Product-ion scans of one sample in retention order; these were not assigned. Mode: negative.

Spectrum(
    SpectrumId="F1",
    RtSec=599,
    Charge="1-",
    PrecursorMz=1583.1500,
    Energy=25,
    peak_list=[(131.162, 21), (141.316, 19), (151.177, 22), (255.235, 47), (267.234, 95), (268.236, 28), (281.251, 70), (301.903, 33), (303.233, 100), (311.057, 22), (329.250, 69), (483.949, 22), (730.546, 56), (731.546, 60), (776.569, 82), (777.568, 80), (1062.083, 22), (1273.452, 26)]
)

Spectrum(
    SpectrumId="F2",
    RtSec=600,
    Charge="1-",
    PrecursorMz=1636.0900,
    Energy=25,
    peak_list=[(119.688, 21), (164.590, 23), (197.696, 23), (226.034, 22), (242.632, 22), (301.901, 74), (305.251, 41), (335.119, 29), (476.018, 24), (863.886, 28), (887.568, 100), (888.573, 97), (1481.206, 26)]
)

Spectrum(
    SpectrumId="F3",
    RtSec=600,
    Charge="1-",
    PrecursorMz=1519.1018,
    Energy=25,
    peak_list=[(78.958, 4), (79.684, 3), (119.795, 3), (125.584, 3), (140.011, 3), (140.208, 3), (157.025, 3), (229.198, 3), (247.078, 4), (263.614, 3), (283.244, 51), (284.246, 13), (327.234, 100), (328.237, 39), (418.276, 5), (436.283, 22), (437.290, 8), (462.302, 8), (511.869, 3), (746.517, 43), (747.521, 41), (748.520, 4), (772.534, 17), (773.531, 15), (1489.387, 3)]
)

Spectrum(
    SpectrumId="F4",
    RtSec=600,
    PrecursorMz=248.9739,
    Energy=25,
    peak_list=[(175.816, 1), (231.082, 1), (248.974, 100)]
)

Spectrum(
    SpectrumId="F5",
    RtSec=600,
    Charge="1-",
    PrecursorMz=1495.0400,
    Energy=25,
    peak_list=[(78.958, 4), (140.011, 4), (196.038, 3), (229.196, 6), (283.244, 42), (284.247, 13), (327.234, 100), (328.238, 38), (329.240, 3), (418.274, 10), (419.276, 4), (436.285, 28), (437.288, 12), (746.516, 51), (747.520, 51), (748.523, 7), (749.524, 3)]
)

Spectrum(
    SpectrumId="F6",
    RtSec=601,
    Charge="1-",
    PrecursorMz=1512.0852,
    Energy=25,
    peak_list=[(78.958, 5), (79.003, 3), (104.279, 3), (116.894, 3), (118.488, 3), (140.012, 4), (218.368, 3), (229.196, 8), (259.243, 4), (267.234, 3), (279.233, 11), (281.249, 15), (283.244, 42), (303.234, 30), (327.190, 6), (327.234, 100), (418.273, 9), (436.285, 28), (538.242, 3), (564.239, 3), (639.538, 4), (740.531, 5), (746.515, 93), (764.530, 8), (1096.323, 4)]
)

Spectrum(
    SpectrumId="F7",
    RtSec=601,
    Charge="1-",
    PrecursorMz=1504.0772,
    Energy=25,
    peak_list=[(92.719, 4), (102.204, 5), (103.035, 5), (140.011, 5), (146.679, 4), (148.027, 5), (215.755, 5), (229.199, 6), (283.244, 43), (320.817, 5), (327.234, 100), (351.311, 5), (418.274, 11), (419.730, 5), (436.286, 26), (746.516, 95)]
)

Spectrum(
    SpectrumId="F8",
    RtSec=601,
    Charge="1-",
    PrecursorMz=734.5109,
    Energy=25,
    peak_list=[(225.775, 2), (227.202, 100), (255.234, 4), (257.229, 8), (268.237, 4), (269.241, 4), (271.244, 3), (281.248, 3), (284.918, 2), (301.218, 29), (303.234, 10), (315.234, 27), (375.231, 2), (436.287, 4), (446.308, 4), (450.301, 6), (464.316, 7), (571.110, 2), (674.515, 34), (734.514, 14)]
)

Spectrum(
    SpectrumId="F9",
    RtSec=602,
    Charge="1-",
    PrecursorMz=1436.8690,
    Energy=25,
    peak_list=[(87.008, 57), (87.892, 9), (113.024, 13), (174.110, 10), (290.088, 100), (746.523, 16), (908.867, 12), (1006.300, 11), (1436.878, 29)]
)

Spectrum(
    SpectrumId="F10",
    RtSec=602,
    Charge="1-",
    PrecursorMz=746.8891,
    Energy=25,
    peak_list=[(78.958, 3), (140.011, 5), (196.039, 4), (229.196, 8), (239.239, 3), (283.244, 49), (284.248, 7), (327.234, 100), (328.238, 14), (418.275, 11), (436.285, 32), (437.289, 4)]
)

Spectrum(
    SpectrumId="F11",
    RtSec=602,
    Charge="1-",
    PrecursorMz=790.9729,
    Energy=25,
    peak_list=[(168.042, 4), (224.069, 3), (241.218, 18), (242.222, 2), (253.218, 10), (255.234, 37), (256.238, 4), (267.234, 100), (268.237, 12), (269.250, 3), (281.250, 38), (282.254, 4), (480.310, 4), (730.542, 37), (731.546, 15)]
)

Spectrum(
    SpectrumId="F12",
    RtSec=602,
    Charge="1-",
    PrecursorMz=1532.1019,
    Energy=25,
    peak_list=[(83.547, 9), (146.664, 9), (167.807, 9), (226.356, 8), (253.217, 50), (267.233, 31), (279.234, 49), (281.250, 52), (283.243, 41), (284.247, 18), (301.888, 10), (327.234, 100), (328.238, 42), (436.284, 21), (591.980, 8), (700.530, 19), (725.400, 9), (726.555, 12), (730.539, 21), (740.527, 17), (746.519, 45), (747.520, 44), (748.523, 28), (756.559, 19), (764.136, 8), (780.043, 9), (915.682, 9), (1077.311, 8)]
)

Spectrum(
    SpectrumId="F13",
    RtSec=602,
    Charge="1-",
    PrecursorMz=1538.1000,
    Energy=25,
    peak_list=[(85.285, 2), (86.397, 2), (93.902, 2), (102.427, 2), (188.979, 2), (196.038, 3), (229.197, 6), (255.235, 4), (267.233, 8), (268.238, 5), (281.250, 8), (283.244, 43), (303.235, 7), (327.234, 100), (418.275, 9), (436.285, 21), (730.541, 7), (731.551, 8), (732.552, 4), (746.516, 66), (747.525, 3), (772.531, 5), (1122.459, 3)]
)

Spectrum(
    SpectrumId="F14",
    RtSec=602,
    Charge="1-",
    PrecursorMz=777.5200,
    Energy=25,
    peak_list=[(78.958, 6), (168.043, 4), (253.218, 30), (254.222, 21), (255.233, 17), (256.237, 9), (259.245, 7), (260.249, 5), (269.250, 41), (270.253, 25), (281.250, 8), (282.253, 6), (283.242, 20), (284.246, 17), (303.234, 100), (304.237, 85), (327.235, 43), (328.238, 40), (329.250, 59), (330.253, 55), (464.315, 8), (465.319, 7), (466.292, 7), (467.298, 7), (473.327, 5), (490.334, 9), (491.336, 14), (717.532, 19)]
)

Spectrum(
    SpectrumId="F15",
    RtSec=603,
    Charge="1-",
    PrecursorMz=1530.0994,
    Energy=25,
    peak_list=[(78.958, 4), (120.235, 3), (120.787, 3), (178.496, 3), (181.826, 4), (229.197, 7), (240.245, 3), (257.732, 3), (283.244, 42), (327.234, 100), (418.275, 4), (436.286, 22), (445.014, 3), (462.299, 5), (746.517, 62), (747.516, 5), (772.533, 14), (1364.583, 4)]
)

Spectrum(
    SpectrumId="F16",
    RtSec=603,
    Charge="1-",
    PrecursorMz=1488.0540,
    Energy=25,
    peak_list=[(78.958, 3), (140.012, 7), (196.038, 4), (229.196, 6), (230.037, 3), (253.218, 10), (255.235, 3), (279.234, 68), (280.237, 9), (281.250, 36), (282.253, 6), (283.244, 39), (301.953, 7), (327.190, 5), (327.234, 100), (418.270, 4), (436.287, 17), (444.288, 4), (462.303, 11), (478.298, 4), (714.511, 7), (740.532, 20), (741.529, 7), (746.514, 47), (747.520, 4), (772.533, 35), (1030.614, 3), (1056.825, 3)]
)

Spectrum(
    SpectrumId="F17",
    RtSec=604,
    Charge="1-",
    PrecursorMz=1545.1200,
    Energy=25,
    peak_list=[(78.958, 4), (79.335, 3), (93.537, 3), (111.169, 3), (161.421, 3), (176.046, 3), (190.875, 3), (229.197, 5), (249.186, 4), (253.218, 5), (283.243, 38), (284.248, 14), (298.347, 3), (311.914, 3), (327.234, 100), (328.238, 32), (444.291, 7), (462.301, 29), (463.306, 9), (772.532, 54), (773.536, 59), (775.408, 3), (1244.949, 4), (1437.715, 4)]
)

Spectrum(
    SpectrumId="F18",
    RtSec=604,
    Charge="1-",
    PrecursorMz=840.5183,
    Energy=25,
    peak_list=[(78.958, 2), (140.012, 3), (168.042, 3), (177.165, 2), (213.991, 7), (224.070, 2), (229.197, 5), (241.304, 2), (259.244, 5), (269.249, 38), (269.280, 3), (283.244, 26), (303.234, 100), (304.238, 7), (305.244, 7), (327.234, 69), (327.276, 4), (444.290, 6), (462.303, 18), (494.326, 7), (772.531, 43), (772.675, 3), (780.562, 36)]
)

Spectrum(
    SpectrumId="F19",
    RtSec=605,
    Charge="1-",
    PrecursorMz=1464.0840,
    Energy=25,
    peak_list=[(78.958, 4), (97.898, 2), (109.981, 3), (140.012, 4), (155.936, 3), (191.180, 4), (195.923, 2), (196.038, 3), (229.197, 7), (253.219, 3), (283.244, 44), (284.249, 4), (295.215, 2), (327.234, 100), (328.238, 9), (418.277, 7), (436.284, 23), (575.894, 3), (746.516, 70), (747.511, 12), (748.527, 6), (772.531, 5), (933.938, 3), (962.809, 3)]
)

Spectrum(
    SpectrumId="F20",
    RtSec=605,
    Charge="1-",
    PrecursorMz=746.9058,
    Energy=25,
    peak_list=[(78.958, 4), (140.011, 6), (177.164, 3), (191.180, 3), (196.038, 6), (229.197, 8), (249.188, 3), (283.244, 49), (284.247, 8), (327.234, 100), (328.238, 20), (418.272, 11), (419.279, 2), (436.285, 38), (437.289, 7)]
)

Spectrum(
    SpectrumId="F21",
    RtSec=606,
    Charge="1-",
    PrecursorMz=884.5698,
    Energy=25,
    peak_list=[(112.985, 100), (272.140, 3), (358.260, 3), (603.513, 3)]
)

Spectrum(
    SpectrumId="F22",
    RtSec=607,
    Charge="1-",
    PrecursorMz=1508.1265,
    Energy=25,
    peak_list=[(185.960, 7), (253.218, 100), (254.223, 10), (255.233, 35), (267.234, 54), (279.234, 84), (281.250, 62), (301.951, 13), (303.235, 11), (304.238, 7), (327.235, 7), (416.036, 8), (702.544, 60), (730.549, 63), (740.530, 35), (1007.395, 9), (1031.050, 8)]
)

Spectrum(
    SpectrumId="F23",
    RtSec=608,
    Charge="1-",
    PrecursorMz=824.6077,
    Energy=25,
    peak_list=[(98.009, 4), (128.004, 5), (135.038, 4), (157.037, 5), (241.217, 20), (255.234, 100), (283.266, 5), (301.949, 7), (303.233, 9), (317.249, 5), (329.250, 24), (409.870, 5), (764.580, 54)]
)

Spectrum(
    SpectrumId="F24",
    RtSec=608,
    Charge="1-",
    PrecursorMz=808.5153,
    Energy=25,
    peak_list=[(215.799, 4), (253.218, 26), (254.033, 4), (279.234, 100), (281.250, 62), (370.445, 4), (419.345, 4), (478.292, 5), (594.289, 5), (702.551, 12), (740.526, 38)]
)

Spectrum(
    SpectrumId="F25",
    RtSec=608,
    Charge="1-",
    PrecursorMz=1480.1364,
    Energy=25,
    peak_list=[(227.203, 2), (253.218, 100), (254.221, 5), (283.265, 3), (301.219, 5), (303.234, 2), (466.331, 7), (701.523, 2), (702.547, 82), (703.554, 4), (762.565, 6), (764.526, 3), (1301.497, 2)]
)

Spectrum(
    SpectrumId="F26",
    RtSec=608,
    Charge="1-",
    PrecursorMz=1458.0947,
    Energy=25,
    peak_list=[(96.995, 3), (107.958, 4), (253.218, 5), (279.234, 100), (280.237, 7), (281.249, 58), (478.298, 4), (740.528, 53), (1148.963, 4), (1264.369, 3)]
)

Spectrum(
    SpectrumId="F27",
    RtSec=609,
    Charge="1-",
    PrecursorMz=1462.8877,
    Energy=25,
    peak_list=[(87.008, 61), (89.023, 9), (100.040, 8), (101.024, 9), (113.024, 9), (119.034, 10), (143.034, 9), (202.071, 8), (290.089, 100), (326.895, 8), (327.235, 12), (366.151, 7), (841.184, 9), (1171.828, 8), (1374.341, 8), (1462.879, 23)]
)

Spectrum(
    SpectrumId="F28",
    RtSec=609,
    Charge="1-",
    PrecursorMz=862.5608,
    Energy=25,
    peak_list=[(78.958, 3), (152.995, 5), (283.238, 3), (283.271, 8), (285.261, 5), (327.234, 14), (329.250, 100), (355.267, 3), (419.259, 6), (437.271, 3), (472.323, 4), (490.333, 12), (492.350, 4), (775.534, 4), (802.579, 45), (862.562, 5)]
)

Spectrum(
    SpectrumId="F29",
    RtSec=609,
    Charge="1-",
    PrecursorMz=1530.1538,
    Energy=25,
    peak_list=[(78.959, 5), (152.996, 6), (167.135, 4), (217.128, 6), (253.218, 100), (279.235, 12), (283.268, 9), (301.219, 9), (303.234, 90), (327.235, 5), (466.330, 20), (702.548, 76), (725.517, 5), (728.554, 8), (746.519, 7), (752.563, 82), (753.567, 6), (772.531, 7), (848.134, 5), (1335.427, 5)]
)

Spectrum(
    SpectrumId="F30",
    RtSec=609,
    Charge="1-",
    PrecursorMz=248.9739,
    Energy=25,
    peak_list=[(140.931, 1), (153.815, 1), (248.974, 100)]
)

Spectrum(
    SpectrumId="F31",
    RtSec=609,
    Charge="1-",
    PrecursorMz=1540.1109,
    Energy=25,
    peak_list=[(78.733, 7), (78.958, 9), (93.501, 7), (95.059, 7), (162.540, 8), (229.196, 9), (283.244, 43), (327.234, 100), (462.304, 16), (746.524, 9), (772.528, 58), (1005.997, 11)]
)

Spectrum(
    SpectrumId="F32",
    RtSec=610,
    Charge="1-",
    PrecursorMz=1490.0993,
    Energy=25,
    peak_list=[(96.082, 7), (229.197, 7), (279.234, 18), (281.247, 11), (283.242, 43), (303.234, 60), (327.234, 100), (436.284, 12), (438.299, 7), (462.304, 21), (644.266, 8), (720.097, 7), (722.517, 21), (746.512, 14), (748.528, 14), (758.652, 7), (772.530, 54)]
)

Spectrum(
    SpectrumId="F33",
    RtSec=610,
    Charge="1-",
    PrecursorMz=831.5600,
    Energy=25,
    peak_list=[(112.985, 100), (255.234, 11), (279.235, 13), (280.238, 13), (281.245, 13), (282.251, 11), (283.255, 6), (306.255, 9), (307.260, 6), (398.989, 7), (771.566, 15)]
)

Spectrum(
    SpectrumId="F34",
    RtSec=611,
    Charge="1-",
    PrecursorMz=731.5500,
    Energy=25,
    peak_list=[(168.043, 7), (224.070, 3), (241.218, 8), (242.222, 5), (253.218, 25), (254.221, 21), (255.234, 42), (256.237, 31), (267.234, 100), (268.237, 66), (269.250, 7), (270.253, 5), (281.250, 13), (282.253, 10), (480.309, 3), (481.317, 4), (731.547, 35)]
)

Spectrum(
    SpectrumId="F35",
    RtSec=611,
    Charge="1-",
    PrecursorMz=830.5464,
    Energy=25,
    peak_list=[(89.998, 3), (112.985, 100), (121.914, 3), (168.043, 3), (189.897, 3), (255.233, 18), (256.238, 9), (279.234, 26), (280.237, 26), (281.249, 29), (282.254, 19), (283.258, 7), (301.947, 6), (305.250, 13), (306.251, 16), (307.260, 10), (769.546, 4), (770.566, 47)]
)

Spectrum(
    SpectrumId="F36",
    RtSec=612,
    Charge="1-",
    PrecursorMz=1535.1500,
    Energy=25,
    peak_list=[(76.310, 16), (94.467, 16), (139.316, 15), (163.899, 16), (170.094, 17), (210.128, 17), (253.217, 100), (254.222, 39), (267.235, 34), (279.233, 93), (280.237, 21), (281.250, 85), (282.254, 19), (283.267, 22), (303.231, 21), (321.180, 16), (438.465, 18), (700.951, 19), (702.551, 38), (703.549, 34), (741.531, 40), (756.560, 25), (757.568, 58), (787.730, 20), (928.626, 20)]
)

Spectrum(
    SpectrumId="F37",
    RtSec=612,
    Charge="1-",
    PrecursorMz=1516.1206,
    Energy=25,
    peak_list=[(108.498, 14), (122.402, 13), (135.474, 14), (138.784, 12), (239.831, 16), (283.244, 45), (301.899, 21), (303.234, 91), (327.234, 100), (438.299, 23), (722.524, 20), (748.536, 75), (772.529, 32), (777.668, 16), (1143.194, 15)]
)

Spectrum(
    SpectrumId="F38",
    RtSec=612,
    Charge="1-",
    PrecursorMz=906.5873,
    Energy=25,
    peak_list=[(79.980, 3), (112.985, 100), (278.200, 4), (298.216, 3), (623.816, 4)]
)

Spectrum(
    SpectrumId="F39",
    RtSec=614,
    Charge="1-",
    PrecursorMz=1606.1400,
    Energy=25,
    peak_list=[(78.958, 12), (119.548, 3), (152.996, 8), (223.002, 6), (241.012, 27), (242.020, 4), (279.235, 8), (283.266, 26), (284.270, 5), (295.148, 3), (297.040, 4), (303.235, 21), (305.250, 31), (306.254, 8), (329.253, 6), (419.260, 11), (556.476, 4), (581.311, 11), (582.319, 6), (629.785, 4), (687.787, 4), (736.814, 4), (752.568, 15), (778.583, 13), (887.569, 82), (888.571, 100), (963.093, 4), (1561.799, 4)]
)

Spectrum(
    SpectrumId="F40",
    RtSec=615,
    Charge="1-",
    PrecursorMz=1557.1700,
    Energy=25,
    peak_list=[(100.298, 11), (101.579, 8), (101.708, 9), (146.284, 8), (231.068, 10), (234.281, 9), (253.218, 100), (254.222, 16), (264.462, 10), (301.220, 11), (301.888, 8), (303.235, 59), (304.238, 29), (327.238, 12), (329.250, 23), (371.668, 10), (702.546, 35), (703.550, 36), (778.580, 27), (779.577, 40)]
)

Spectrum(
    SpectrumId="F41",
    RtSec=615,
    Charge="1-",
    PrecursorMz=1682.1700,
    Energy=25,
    peak_list=[(78.958, 13), (116.080, 6), (123.565, 6), (152.995, 7), (178.891, 8), (241.013, 25), (283.265, 18), (305.249, 26), (306.254, 8), (419.256, 13), (420.261, 7), (445.287, 7), (461.574, 6), (581.311, 13), (635.883, 6), (887.568, 100), (888.573, 96)]
)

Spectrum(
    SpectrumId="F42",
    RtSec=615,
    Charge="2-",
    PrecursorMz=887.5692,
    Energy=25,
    peak_list=[(78.958, 3), (96.969, 1), (152.995, 6), (223.002, 6), (241.012, 25), (242.017, 1), (251.118, 1), (259.024, 1), (261.258, 1), (283.265, 20), (284.269, 3), (297.038, 3), (305.250, 27), (306.252, 4), (315.050, 1), (419.259, 14), (419.324, 1), (420.262, 3), (437.269, 1), (441.244, 2), (581.312, 12), (582.317, 3), (599.323, 3), (603.298, 2), (887.569, 100), (1118.498, 1)]
)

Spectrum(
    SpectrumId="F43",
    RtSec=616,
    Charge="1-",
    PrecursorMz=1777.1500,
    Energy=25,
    peak_list=[(78.958, 9), (86.082, 6), (101.928, 7), (126.378, 6), (133.076, 6), (142.810, 6), (152.996, 10), (155.604, 6), (241.012, 35), (283.265, 27), (301.953, 12), (305.250, 38), (355.785, 7), (419.257, 14), (581.311, 8), (887.569, 88), (888.572, 100)]
)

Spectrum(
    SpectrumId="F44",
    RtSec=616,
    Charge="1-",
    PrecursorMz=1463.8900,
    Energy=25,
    peak_list=[(87.008, 45), (154.815, 16), (279.233, 36), (283.242, 19), (290.089, 65), (303.234, 100), (305.250, 24), (327.236, 34), (436.284, 30), (722.518, 48), (740.533, 19), (838.115, 20), (1163.426, 19), (1168.212, 18), (1187.886, 28), (1463.883, 28)]
)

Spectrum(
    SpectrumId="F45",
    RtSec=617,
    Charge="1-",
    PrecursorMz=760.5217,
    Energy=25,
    peak_list=[(78.958, 3), (152.995, 5), (227.202, 2), (253.218, 100), (255.234, 11), (281.250, 3), (283.244, 6), (327.234, 16), (391.229, 4), (419.261, 2), (446.307, 3), (450.300, 6), (464.315, 8), (673.483, 6), (700.532, 29), (760.532, 7)]
)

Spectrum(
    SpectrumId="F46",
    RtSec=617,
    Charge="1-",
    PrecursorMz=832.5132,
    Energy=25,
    peak_list=[(112.985, 87), (132.979, 18), (232.876, 16), (255.234, 40), (281.249, 21), (283.265, 65), (301.219, 100), (329.249, 53), (565.771, 18), (764.529, 62), (772.576, 27)]
)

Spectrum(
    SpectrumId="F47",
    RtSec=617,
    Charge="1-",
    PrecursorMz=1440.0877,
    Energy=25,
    peak_list=[(78.958, 2), (253.219, 7), (259.243, 7), (303.234, 100), (418.276, 6), (436.285, 13), (672.496, 3), (722.516, 41), (722.657, 3)]
)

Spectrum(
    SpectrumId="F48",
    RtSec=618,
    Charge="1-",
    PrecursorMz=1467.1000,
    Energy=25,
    peak_list=[(168.792, 5), (253.219, 22), (254.221, 5), (259.244, 7), (303.234, 100), (304.238, 33), (329.252, 7), (436.287, 10), (672.500, 8), (722.516, 27), (723.517, 28), (749.538, 9), (811.977, 5)]
)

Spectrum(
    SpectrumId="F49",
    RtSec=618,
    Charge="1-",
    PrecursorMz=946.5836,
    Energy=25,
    peak_list=[(77.952, 5), (112.985, 100), (174.957, 6), (178.925, 5), (389.933, 5), (420.175, 6), (557.269, 6), (615.085, 5), (630.987, 6), (687.080, 5)]
)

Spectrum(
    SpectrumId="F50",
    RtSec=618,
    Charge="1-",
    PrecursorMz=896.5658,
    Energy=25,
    peak_list=[(81.785, 5), (110.295, 6), (112.985, 100), (130.161, 6), (163.618, 5), (168.587, 5), (180.640, 5), (249.442, 5), (253.715, 6)]
)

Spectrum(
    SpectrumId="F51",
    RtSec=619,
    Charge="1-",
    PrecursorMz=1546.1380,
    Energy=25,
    peak_list=[(92.193, 20), (253.218, 100), (255.234, 37), (273.884, 16), (303.235, 22), (305.249, 97), (402.402, 22), (702.549, 63), (768.558, 64)]
)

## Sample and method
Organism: Homo sapiens
MS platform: ABI Sciex 6600 TripleTOF
Preparation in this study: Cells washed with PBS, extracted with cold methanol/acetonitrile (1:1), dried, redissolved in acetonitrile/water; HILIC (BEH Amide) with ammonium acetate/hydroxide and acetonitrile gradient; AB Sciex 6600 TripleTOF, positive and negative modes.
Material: Cultured cells
Genotype: circLARP2 knockout
Strain: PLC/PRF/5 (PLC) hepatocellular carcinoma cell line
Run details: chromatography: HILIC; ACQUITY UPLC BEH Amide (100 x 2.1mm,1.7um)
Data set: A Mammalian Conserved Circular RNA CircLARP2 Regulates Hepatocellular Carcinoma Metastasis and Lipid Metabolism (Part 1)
